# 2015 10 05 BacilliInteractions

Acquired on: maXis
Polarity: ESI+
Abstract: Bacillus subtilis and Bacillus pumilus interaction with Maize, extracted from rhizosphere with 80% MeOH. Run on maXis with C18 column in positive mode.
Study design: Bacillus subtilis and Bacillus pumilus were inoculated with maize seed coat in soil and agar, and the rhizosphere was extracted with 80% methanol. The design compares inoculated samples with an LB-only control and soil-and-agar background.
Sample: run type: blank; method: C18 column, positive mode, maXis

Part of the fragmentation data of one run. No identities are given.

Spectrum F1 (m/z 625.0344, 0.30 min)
331.9541=25
393.9713=39
413.9771=32
415.9706=31
455.9857=38
475.9926=46
477.9893=63
478.9880=23
540.0051=148
541.0068=31
558.0155=47
622.0287=1000
623.0308=403

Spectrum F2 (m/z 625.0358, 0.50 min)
331.9536=28
351.9609=22
393.9712=37
413.9778=28
455.9855=34
475.9929=33
477.9896=51
540.0044=140
541.0074=34
558.0163=50
622.0286=1000
623.0300=339

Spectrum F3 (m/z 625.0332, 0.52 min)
289.9423=22
331.9552=32
393.9702=45
413.9765=31
415.9707=27
455.9871=36
475.9926=36
477.9887=54
540.0044=153
541.0056=52
558.0148=57
622.0284=1000
623.0300=374

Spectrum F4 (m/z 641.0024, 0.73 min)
105.0330=403
168.0504=473
248.9822=341
250.1883=310
284.8779=457
348.8532=349
360.8448=318
373.9574=775
415.9716=457
428.8880=388
438.8517=364
449.0351=395
452.8432=388
518.0155=465
540.0071=713
562.7225=395
566.0571=442
567.3113=333
571.8141=372
572.2516=357
582.0118=326
599.2975=419
602.0239=1000
602.0897=341
603.0071=496
604.1110=364
621.9648=326
622.0491=357

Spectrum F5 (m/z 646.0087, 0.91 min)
172.0978=58
232.8786=99
252.9666=81
311.1624=77
384.2349=63
390.8612=63
406.8501=67
412.2859=85
423.0695=63
445.3187=81
458.4326=106
485.4590=72
497.1324=65
511.4458=99
520.7001=63
529.1270=63
558.0164=68
558.6506=90
560.9697=83
565.1164=70
575.3141=92
579.0780=70
603.0110=94
603.1392=79
629.6592=65
634.0521=68
644.0097=1000
644.4716=95

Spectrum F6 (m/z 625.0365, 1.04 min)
289.9434=22
331.9539=26
393.9699=36
413.9753=30
415.9729=36
455.9861=40
475.9932=33
477.9878=54
540.0054=136
541.0062=40
558.0148=49
622.0283=1000
623.0306=301

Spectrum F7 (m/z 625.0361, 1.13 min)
289.9424=20
331.9532=36
393.9706=38
413.9783=24
455.9886=35
475.9935=31
477.9891=56
540.0048=141
541.0101=44
558.0176=47
622.0288=1000
623.0308=362

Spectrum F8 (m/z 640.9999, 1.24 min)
172.0952=387
187.9419=300
288.0242=327
296.9323=320
307.9861=340
333.9797=327
341.8739=407
356.8302=407
370.0616=313
373.9730=293
421.9784=380
436.7718=447
443.9771=300
454.9189=360
471.9267=293
481.7950=333
495.0024=367
505.8319=300
518.0057=527
519.0183=307
523.3256=427
539.0985=313
546.9039=387
550.0934=313
565.6223=520
586.2670=333
602.0204=1000
619.9932=300

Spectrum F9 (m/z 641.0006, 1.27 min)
250.9468=679
254.9944=428
303.0306=402
331.2095=438
341.2272=447
366.8405=464
387.0068=411
390.9829=393
400.8728=491
437.7737=393
449.7896=393
455.9773=420
485.7568=402
491.0381=509
502.1674=411
514.2236=696
529.7490=411
538.0085=804
562.0177=411
566.1992=384
582.0123=464
602.0137=1000
602.0479=777
603.0211=473
605.2111=393
619.9783=473
622.0344=447
637.9730=438

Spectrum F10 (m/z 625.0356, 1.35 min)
331.9536=25
393.9703=40
413.9755=23
415.9730=25
455.9871=33
475.9938=42
477.9877=66
540.0056=138
541.0067=43
558.0146=58
622.0281=1000
623.0309=337

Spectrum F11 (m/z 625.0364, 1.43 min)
331.9538=25
393.9701=42
413.9764=27
415.9751=22
455.9876=27
475.9923=36
477.9875=55
540.0047=144
541.0076=29
558.0163=42
622.0283=1000
623.0302=331

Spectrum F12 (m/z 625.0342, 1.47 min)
331.9527=24
393.9696=44
413.9764=30
415.9707=28
455.9860=35
475.9930=48
477.9877=61
540.0046=151
541.0083=46
558.0154=60
622.0285=1000
623.0304=352

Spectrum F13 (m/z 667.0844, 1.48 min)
125.9975=22
172.1003=22
279.1154=22
290.9264=23
351.9561=30
393.9692=24
415.9732=32
455.9854=20
477.9910=25
519.0997=22
540.0055=104
541.0240=23
558.0178=38
622.0273=1000
622.1325=22
623.0315=178
624.0301=23

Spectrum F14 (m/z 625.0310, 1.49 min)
331.9545=32
393.9706=35
413.9765=24
415.9719=28
455.9870=36
475.9940=41
477.9890=58
540.0053=158
541.0063=44
558.0156=44
622.0283=1000
623.0311=342

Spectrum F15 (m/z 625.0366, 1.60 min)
331.9522=24
393.9713=42
413.9756=26
415.9710=23
455.9854=32
475.9929=35
477.9896=64
540.0052=129
541.0073=44
558.0186=46
622.0286=1000
623.0300=350

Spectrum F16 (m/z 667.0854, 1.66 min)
431.8041=21
475.9821=35
477.9861=31
540.0051=115
541.0110=30
602.0201=22
622.0280=1000
623.0304=179

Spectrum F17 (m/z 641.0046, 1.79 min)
172.0952=333
244.1962=311
250.0280=386
288.9325=333
295.1979=348
311.9449=386
330.7610=364
351.9460=379
365.8930=394
410.8782=333
411.0112=348
424.3300=356
455.9921=333
468.9297=394
477.9797=394
493.3229=439
504.7951=326
522.2392=371
539.0468=477
559.7036=318
559.7742=386
560.6777=364
582.0209=356
602.0200=1000
603.0208=318
604.0281=394
607.0419=386
622.0146=348

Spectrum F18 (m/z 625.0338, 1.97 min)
331.9538=22
393.9694=37
413.9751=27
455.9872=32
475.9948=33
477.9883=57
540.0049=127
541.0085=30
558.0140=38
622.0284=1000
623.0311=341

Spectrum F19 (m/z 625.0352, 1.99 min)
393.9705=34
413.9784=32
415.9734=24
455.9867=33
475.9933=30
477.9889=67
540.0054=128
541.0089=33
558.0157=58
622.0280=1000
623.0313=326

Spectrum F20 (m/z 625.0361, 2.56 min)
331.9539=25
351.9600=22
393.9699=57
413.9759=30
415.9704=27
455.9860=36
475.9955=34
477.9888=60
540.0045=142
541.0063=37
558.0159=64
559.0193=20
622.0286=1000
623.0309=381

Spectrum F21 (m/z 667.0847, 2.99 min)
125.9954=31
172.0986=41
191.9563=33
341.2427=32
373.9616=61
395.9522=37
455.9943=33
460.9499=40
468.8568=35
497.2744=37
531.3751=34
540.0024=104
546.1465=50
548.8820=31
558.0120=43
566.6301=34
584.7231=42
595.5028=41
602.0181=50
614.8212=32
622.0278=1000
622.2213=52
623.0351=150
623.1271=31
624.0340=65
626.8738=38
637.6470=32
646.4984=37

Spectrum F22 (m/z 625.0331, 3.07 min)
331.9527=22
393.9705=39
413.9775=25
455.9854=31
475.9929=38
477.9880=63
540.0060=156
541.0068=38
558.0168=55
622.0284=1000
623.0316=378

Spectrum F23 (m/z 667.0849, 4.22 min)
154.1173=37
157.0959=43
160.0099=49
172.1026=58
244.9178=41
269.9418=45
270.9848=38
300.1100=49
314.8419=61
329.9736=38
338.8555=48
348.9688=39
382.8219=39
409.4532=48
413.9689=44
454.9235=38
518.7380=60
521.1907=38
525.7987=47
539.9524=49
540.0130=153
621.9111=51
622.0278=1000
622.3127=40
623.0281=150
624.0342=38
636.9396=42
665.3894=38

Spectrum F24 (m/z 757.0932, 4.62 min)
136.0718=235
161.1613=115
172.0976=156
253.1345=143
267.0717=133
311.1346=130
394.8297=140
408.0023=138
408.7777=115
476.9550=115
479.7945=156
480.8185=135
504.7286=128
535.8762=115
540.8630=117
560.7960=117
562.8601=135
584.1179=140
597.2268=125
602.0271=143
622.0253=245
644.0099=1000
645.0031=148
645.0409=271
678.3295=143
693.9737=122
716.0817=148
731.9573=151

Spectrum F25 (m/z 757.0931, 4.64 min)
87.0437=96
117.0633=71
136.0745=169
172.1058=84
254.0987=88
361.2231=72
382.8220=82
394.9444=72
398.8339=74
401.8253=80
414.8741=88
416.8120=79
495.9102=76
504.7957=82
506.9152=92
551.1251=77
602.8568=74
603.0227=77
609.7152=77
622.0298=114
625.6702=72
638.7474=80
644.0079=1000
645.0120=260
646.0061=93
655.0602=76
699.8943=85
711.9279=84

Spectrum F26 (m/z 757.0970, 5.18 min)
136.0748=271
137.0779=89
140.0706=111
154.0779=88
171.1109=79
186.1150=93
243.9387=82
265.0999=82
308.8524=86
320.2092=123
387.0269=80
397.1720=82
408.9949=82
427.8764=130
472.8088=86
485.3150=88
494.7642=89
518.3398=84
539.9941=107
552.8114=84
559.9302=84
572.7521=105
581.9097=100
643.8326=107
644.0083=1000
645.0090=223
645.2863=84
671.2798=112

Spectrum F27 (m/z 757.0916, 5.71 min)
116.9686=169
136.0718=565
137.0819=191
187.1253=137
228.0076=166
231.0226=128
268.1188=118
297.1587=118
299.1877=116
440.8661=114
450.8025=109
467.2525=118
475.8049=132
482.7341=121
502.7650=139
503.1664=112
512.7869=123
531.9340=112
560.9324=114
597.2460=123
602.0187=144
603.0273=116
619.0336=148
644.0061=1000
645.0091=273
655.7062=189
676.4147=141
677.0353=112

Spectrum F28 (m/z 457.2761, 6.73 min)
106.9820=133
122.0852=100
145.0341=102
153.0849=93
172.0990=164
179.0153=129
188.1003=93
192.0804=91
202.0151=93
209.1270=116
217.0176=98
239.1463=112
247.0257=102
266.9418=118
267.0068=108
278.0838=104
293.8506=125
315.9118=100
336.8567=98
341.2057=139
346.1371=93
374.8082=110
394.0086=100
394.3480=102
396.3206=95
412.1560=93
455.1782=162
457.2781=1000

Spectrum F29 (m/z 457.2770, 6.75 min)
107.0519=99
136.0086=85
148.9850=99
164.9286=127
172.0928=121
175.0316=71
176.9808=86
193.0294=76
197.1281=82
214.9810=103
226.0994=71
240.0819=80
259.0235=77
268.1190=79
276.8319=76
286.9492=96
302.1215=80
311.1978=73
331.2136=71
336.8603=73
348.9614=83
355.7236=77
359.2609=74
376.9899=86
385.1596=100
426.8982=74
455.1980=79
457.2783=1000

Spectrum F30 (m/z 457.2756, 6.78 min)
136.9353=90
148.0981=79
190.9990=92
198.0335=95
199.0701=95
208.1076=90
253.1282=83
255.1567=97
265.9455=104
268.1092=109
269.1715=88
274.8310=83
277.9214=88
284.8716=90
286.1885=88
297.1383=109
313.2389=98
316.9693=140
319.9496=107
335.2057=123
365.7490=81
365.8022=92
379.9682=86
393.9770=90
395.0788=85
434.0674=81
455.1951=85
457.2779=1000
